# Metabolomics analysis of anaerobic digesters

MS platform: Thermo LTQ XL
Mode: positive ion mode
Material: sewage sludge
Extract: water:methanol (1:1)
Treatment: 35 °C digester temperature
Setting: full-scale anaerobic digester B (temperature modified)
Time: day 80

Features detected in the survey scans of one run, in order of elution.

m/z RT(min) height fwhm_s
331.172 7.71 1.7e4 15
83.060 7.71 1.1e4 34
326.066 7.71 1.0e4 21
161.107 7.71 9.3e3 8
96.921 7.71 7.5e3 8
696.436 7.73 4.2e4 12
268.097 7.73 2.6e4 5
717.366 7.73 2.0e4 12
146.093 7.73 1.5e4 19
359.223 7.73 1.2e4 8
207.159 7.73 9.7e3 43
146.980 7.73 9.2e3 9
194.508 7.73 8.2e3 46
123.091 7.74 4.1e5 12
79.989 7.74 4.0e5 34
64.015 7.74 2.2e5 9
74.096 7.74 5.2e4 28
178.133 7.74 1.4e4 6
164.102 7.74 1.4e4 15
192.141 7.76 3.1e4 25
306.263 7.76 1.1e4 13
199.180 7.76 8.8e3 30
475.323 7.76 8.6e3 8
165.109 7.79 1.1e5 5
370.179 7.79 1.8e4 8
247.209 7.80 2.0e4 33
668.405 7.80 1.5e4 29
69.044 7.80 1.2e4 25
171.068 7.80 1.0e4 8
358.368 7.80 9.4e3 20
164.114 7.82 3.3e4 5
81.987 7.82 2.4e4 12
344.254 7.83 1.8e4 14
419.275 7.83 1.5e4 50
286.105 7.83 1.2e4 20
390.214 7.83 9.8e3 9
117.113 7.85 1.5e4 10
406.203 7.85 1.3e4 6
689.334 7.85 1.2e4 21
104.992 7.85 1.2e4 9
247.144 7.85 1.0e4 10
67.029 7.85 8.0e3 11
741.466 7.86 1.0e4 10
761.392 7.86 1.0e4 17
59.073 7.86 8.5e3 17
60.044 7.88 3.9e5 6
389.713 7.88 2.2e4 9
81.987 7.88 2.0e4 13
379.248 7.89 4.1e4 8
287.116 7.91 9.1e4 10
740.463 7.91 1.9e4 13
325.072 7.91 1.6e4 24
680.516 7.91 1.5e4 10
370.735 7.91 1.5e4 13
232.190 7.91 1.2e4 16
286.121 7.91 1.1e4 9
82.970 7.91 8.4e3 21
96.921 7.92 9.6e3 15
373.281 7.92 9.3e3 8
104.992 7.94 1.2e4 32
400.178 7.94 9.3e3 11
102.074 7.95 3.2e4 20
100.112 7.97 8.0e3 7
120.966 8.00 1.7e4 12
401.261 8.01 8.4e4 8
411.726 8.01 3.6e4 8
784.490 8.01 1.3e4 10
163.968 8.01 1.0e4 33
326.068 8.01 9.7e3 15
95.060 8.01 9.0e3 15
225.134 8.01 8.4e3 20
192.141 8.03 3.2e4 10
392.747 8.03 1.8e4 12
164.103 8.03 1.7e4 13
463.302 8.03 1.6e4 12
180.138 8.03 1.2e4 8
212.086 8.03 1.1e4 49
60.057 8.03 9.5e3 31
146.099 8.03 8.2e3 19
178.122 8.04 1.9e4 9
387.246 8.04 1.2e4 5
81.044 8.04 9.6e3 23
500.380 8.06 3.1e4 12
120.966 8.06 2.1e4 12
274.237 8.06 7.6e3 10
79.989 8.07 4.0e5 7
306.263 8.07 9.8e3 6
491.298 8.07 9.3e3 6
453.343 8.09 1.1e5 9
245.185 8.09 1.0e5 13
472.315 8.09 7.7e4 9
475.324 8.09 1.9e4 7
111.091 8.09 1.5e4 11
95.060 8.09 1.5e4 5
166.113 8.09 1.4e4 45
483.312 8.09 1.4e4 10
442.326 8.09 1.3e4 10
182.031 8.09 8.4e3 5
98.975 8.09 7.8e3 9
112.895 8.10 2.0e4 8
